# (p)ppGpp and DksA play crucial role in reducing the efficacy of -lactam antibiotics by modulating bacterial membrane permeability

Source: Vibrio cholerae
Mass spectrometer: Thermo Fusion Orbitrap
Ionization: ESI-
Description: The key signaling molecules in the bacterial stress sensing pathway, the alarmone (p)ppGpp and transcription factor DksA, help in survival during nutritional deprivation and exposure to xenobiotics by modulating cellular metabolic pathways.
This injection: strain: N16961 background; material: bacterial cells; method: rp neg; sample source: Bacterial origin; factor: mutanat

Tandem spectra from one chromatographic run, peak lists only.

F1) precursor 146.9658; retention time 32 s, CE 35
strong (>30%): 61.9881

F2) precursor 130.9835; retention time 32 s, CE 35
strong (>30%): 61.9879 74.9933 100.9331 102.9883
medium (5-30%): 103.9929

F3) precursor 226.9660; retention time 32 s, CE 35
strong (>30%): 102.9884 130.9833 158.9782
medium (5-30%): 70.9985 86.9935 93.9087 114.9881

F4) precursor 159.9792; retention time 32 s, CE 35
strong (>30%): 102.9884 103.9891 130.9832 131.9839
medium (5-30%): 61.9880 86.9933 87.9941

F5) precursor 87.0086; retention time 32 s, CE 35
strong (>30%): 50.3157 53.5496 57.4143 68.5891 73.5128

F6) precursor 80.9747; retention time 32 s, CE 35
strong (>30%): 51.8923 54.7823 55.2845 66.3136 66.3448 72.0116 75.0803 76.3181

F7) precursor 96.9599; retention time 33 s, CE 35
strong (>30%): 78.9588 79.9570 96.9598
weak (<5%): 59.0670

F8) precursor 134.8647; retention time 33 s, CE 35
strong (>30%): 89.0239 126.8338 134.8647
medium (5-30%): 95.9261

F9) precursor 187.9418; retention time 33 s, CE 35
strong (>30%): 61.9879 141.8677
medium (5-30%): 102.0190 125.8725 159.8780

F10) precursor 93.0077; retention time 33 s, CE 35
strong (>30%): 52.2048 66.1405 68.4590 86.3972

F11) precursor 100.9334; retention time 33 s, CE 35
strong (>30%): 54.7797 63.5198 71.8583 85.2968 94.2122

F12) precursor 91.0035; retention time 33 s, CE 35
strong (>30%): 63.5911 69.2779

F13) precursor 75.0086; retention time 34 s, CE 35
strong (>30%): 75.0085
medium (5-30%): 60.0676 72.9053

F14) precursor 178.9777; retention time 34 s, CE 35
strong (>30%): 55.7445 60.6925 65.6615 71.6496 73.1974 73.8175 90.9976 91.2875 101.1880 108.4518 111.3892 115.5401 134.9875 173.5537

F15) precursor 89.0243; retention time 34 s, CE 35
strong (>30%): 89.0242
medium (5-30%): 63.9013 76.8857 79.0087

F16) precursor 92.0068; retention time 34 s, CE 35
strong (>30%): 52.8591 55.7485 55.8904 85.1683 85.7169

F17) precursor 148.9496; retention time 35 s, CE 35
strong (>30%): 52.1272 55.8429 60.4158 61.2735 62.6720 73.3923 91.7201

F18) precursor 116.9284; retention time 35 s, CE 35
strong (>30%): 99.9255 116.9281
medium (5-30%): 51.0293 73.0290

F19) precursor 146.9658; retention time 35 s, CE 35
strong (>30%): 61.9881 68.7967 70.6562 84.2940 86.4930 105.0169 135.0696

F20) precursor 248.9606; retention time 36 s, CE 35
strong (>30%): 112.9853

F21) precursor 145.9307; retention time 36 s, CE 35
strong (>30%): 58.5358 78.9843 104.2034 123.7345

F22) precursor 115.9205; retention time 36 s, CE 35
strong (>30%): 51.4113 55.6918 88.8772

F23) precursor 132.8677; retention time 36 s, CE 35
strong (>30%): 78.9588 96.9691 132.8671
medium (5-30%): 52.9966 75.0085 86.9107 125.0092 129.1593

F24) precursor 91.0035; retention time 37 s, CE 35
strong (>30%): 54.1998 59.2210 59.3760 70.2952 79.2002 79.5334

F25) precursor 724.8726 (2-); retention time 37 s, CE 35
strong (>30%): 92.9277 94.9248 210.8421 266.8038 268.8007 270.7979
medium (5-30%): 102.9566 150.8863 152.8833 208.8451 276.8324 278.8297 326.7596 520.6922

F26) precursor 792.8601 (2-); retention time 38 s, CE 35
strong (>30%): 92.9277 94.9248 266.8039 268.8008 270.7979 558.5933 560.5906
medium (5-30%): 152.8836 208.8448 210.8422 326.7596 442.6762 500.6362 502.6309

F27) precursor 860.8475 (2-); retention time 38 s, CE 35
strong (>30%): 92.9277 94.9247 268.8008
medium (5-30%): 96.9215 102.9564 150.8860 152.8831 208.8451 210.8421 212.8391 266.8036 270.7979 326.7607 328.7559

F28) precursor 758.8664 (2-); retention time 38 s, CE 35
strong (>30%): 92.9277 94.9247 270.7980
medium (5-30%): 96.9216 102.9562 150.8859 152.8831 173.5537 208.8449 210.8417 212.8388 266.8034 268.8008 272.7947

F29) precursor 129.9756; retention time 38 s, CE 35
strong (>30%): 61.9881
medium (5-30%): 51.8555 52.3870 56.4026 57.5632 70.7691 70.9408 78.5297 79.1768 83.7008 89.6722 106.7117 110.7875

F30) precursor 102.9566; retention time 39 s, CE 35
strong (>30%): 74.9616
medium (5-30%): 102.9564
